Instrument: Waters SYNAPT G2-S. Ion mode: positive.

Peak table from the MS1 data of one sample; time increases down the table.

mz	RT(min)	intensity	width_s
251.127	3.80	3.9e2	15
234.149	3.82	6.9e3	5
507.112	3.82	2.9e3	5
253.155	3.82	1.8e3	4
774.857	3.82	1.5e3	6
872.147	3.82	8.3e2	6
209.153	3.82	5.1e2	6
1032.478	3.82	4.9e2	7
1033.482	3.82	4.6e2	5
125.096	3.83	2.5e3	5
238.144	3.83	1.5e3	6
156.065	3.83	1.4e3	4
163.111	3.83	1.2e3	8
121.101	3.83	7.4e2	9
110.060	3.83	7.0e2	7
871.899	3.83	6.6e2	6
237.109	3.83	4.4e2	10
326.194	3.83	4.3e2	5
203.110	3.85	4.1e3	5
291.156	3.85	1.6e3	4
251.163	3.85	1.1e3	6
143.107	3.85	8.9e2	5
220.137	3.85	8.7e2	5
564.267	3.85	5.2e2	5
1032.806	3.85	5.2e2	5
774.605	3.85	4.0e2	5
560.757	3.87	4.9e3	5
1082.564	3.87	4.4e3	4
167.071	3.87	2.9e3	4
532.779	3.87	2.7e3	4
121.064	3.87	2.3e3	4
552.775	3.87	2.0e3	5
476.237	3.87	1.9e3	5
249.073	3.87	1.7e3	4
855.435	3.87	1.5e3	4
374.175	3.87	1.3e3	5
553.765	3.87	1.2e3	5
969.478	3.87	1.1e3	5
249.147	3.87	1.0e3	4
568.239	3.87	8.3e2	6
233.153	3.87	7.4e2	4
132.102	3.87	6.6e2	5
462.240	3.87	4.4e2	5
568.743	3.88	1.1e3	5
247.133	3.88	1.0e3	4
265.143	3.88	9.6e2	6
571.749	3.88	5.9e2	5
293.135	3.88	5.3e2	4
266.139	3.90	1.4e3	7
263.127	3.90	9.6e2	4
376.268	3.90	8.1e2	4
516.247	3.92	1.3e3	8
171.149	3.92	5.6e2	16
177.164	3.92	4.7e2	6
277.602	3.92	3.8e2	7
344.243	3.94	2.3e3	5
735.871	3.94	5.8e2	4
357.088	3.94	5.6e2	10
116.976	3.95	9.1e2	16
395.163	3.95	7.4e2	6
736.125	3.97	5.5e2	8
485.120	3.97	4.8e2	3
249.146	3.99	1.5e3	4
385.183	3.99	5.7e2	5
925.111	3.99	4.8e2	7
137.060	3.99	4.4e2	9
164.107	4.02	3.8e3	5
272.059	4.02	1.3e3	6
328.121	4.02	9.1e2	5
103.008	4.02	6.7e2	36
854.689	4.02	6.4e2	5
684.148	4.02	5.5e2	11
166.086	4.04	1.1e3	5
658.140	4.04	1.1e3	10
658.539	4.04	9.0e2	11
658.340	4.04	8.9e2	14
295.188	4.04	7.7e2	5
683.946	4.04	5.4e2	9
226.108	4.04	5.2e2	6
822.172	4.04	5.0e2	18
325.175	4.07	4.0e3	5
135.117	4.07	2.7e3	5
392.227	4.07	2.1e3	5
265.143	4.07	1.4e3	6
307.165	4.07	1.3e3	5
413.153	4.07	1.3e3	5
177.127	4.07	1.3e3	5
219.136	4.07	1.0e3	7
347.158	4.07	8.4e2	5
822.422	4.07	6.0e2	8
247.132	4.07	5.7e2	5
149.132	4.07	5.4e2	6
538.286	4.07	5.3e2	7
658.741	4.07	5.1e2	7
139.075	4.07	4.6e2	4
133.101	4.07	4.5e2	7
538.534	4.07	4.0e2	6
249.112	4.08	2.5e3	7
137.096	4.08	1.7e3	6
223.133	4.08	1.3e3	7
463.086	4.08	1.2e3	5
205.122	4.08	9.8e2	8
207.065	4.08	8.5e2	4
258.170	4.08	8.4e2	3
109.101	4.08	8.1e2	7
657.941	4.08	7.2e2	13
121.101	4.08	5.5e2	16
223.169	4.08	5.4e2	4
231.102	4.08	5.0e2	6
263.125	4.08	4.9e2	8
413.266	4.08	4.7e2	7
823.174	4.08	4.5e2	8
147.081	4.08	4.0e2	4
297.166	4.08	3.9e2	8
239.059	4.10	2.3e3	4
165.091	4.10	2.1e3	6
349.125	4.10	1.7e3	4
439.163	4.10	1.4e3	4
1018.799	4.10	1.4e3	6
299.091	4.10	1.3e3	4
764.597	4.10	1.2e3	5
221.049	4.10	1.0e3	4
165.055	4.10	1.0e3	4
267.122	4.10	9.9e2	6
764.348	4.10	7.3e2	7
245.076	4.10	7.0e2	6
407.165	4.10	6.4e2	6
285.103	4.10	5.1e2	6
131.087	4.10	4.2e2	9
149.097	4.12	1.2e3	8
347.113	4.12	1.0e3	5
822.431	4.12	6.0e2	4
261.111	4.12	6.0e2	5
270.170	4.12	5.6e2	4
459.091	4.14	1.1e3	3
196.144	4.14	9.6e2	5
177.163	4.15	8.9e2	7
937.930	4.15	8.0e2	6
411.196	4.15	6.1e2	5
625.620	4.15	4.2e2	7
231.076	4.17	1.4e3	4
229.122	4.17	1.4e3	4
325.150	4.17	1.2e3	6
195.102	4.17	6.1e2	6
822.670	4.17	3.9e2	10
235.132	4.17	3.8e2	5
240.159	4.19	2.5e3	4
233.079	4.19	1.3e3	7
280.151	4.19	1.2e3	4
341.243	4.19	8.7e2	5
165.127	4.19	8.4e2	3
147.116	4.19	7.0e2	5
172.095	4.19	4.4e2	4
411.162	4.20	3.8e2	10
268.154	4.22	6.2e2	7
214.917	4.22	6.2e2	16
903.426	4.22	5.8e2	6
151.111	4.22	4.6e2	4
903.173	4.22	4.2e2	8
251.162	4.24	7.7e3	6
175.148	4.24	8.3e2	7
596.944	4.24	4.2e2	5
822.927	4.26	3.9e2	16
662.988	4.27	4.1e2	6
485.190	4.29	9.6e2	4
173.132	4.29	6.4e2	6
125.986	4.29	6.2e2	91
141.959	4.29	5.4e2	85
137.987	4.29	4.3e2	46
527.212	4.29	4.0e2	6
524.251	4.29	4.0e2	5
619.963	4.31	6.7e3	7
929.442	4.31	3.1e3	6
191.143	4.31	1.5e3	6
407.167	4.31	1.3e3	6
1015.475	4.31	1.1e3	6
309.161	4.31	5.3e2	4
632.612	4.31	4.5e2	4
385.183	4.31	3.8e2	7
651.820	4.34	1.2e3	6
372.238	4.34	1.0e3	9
209.153	4.34	7.3e2	5
423.135	4.34	5.2e2	7
130.008	4.34	4.3e2	64
710.815	4.34	4.3e2	5
270.169	4.34	4.1e2	6
237.146	4.35	5.8e3	6
167.107	4.35	9.1e2	7
308.148	4.35	5.8e2	6
207.102	4.35	4.2e2	22
301.073	4.35	4.1e2	10
394.222	4.35	4.0e2	3
476.193	4.35	3.8e2	6
940.410	4.37	9.6e2	7
258.170	4.37	4.1e2	4
299.127	4.39	8.6e2	5
268.154	4.39	6.0e2	8
281.115	4.39	4.6e2	5
240.159	4.39	4.5e2	4
280.151	4.39	4.2e2	5
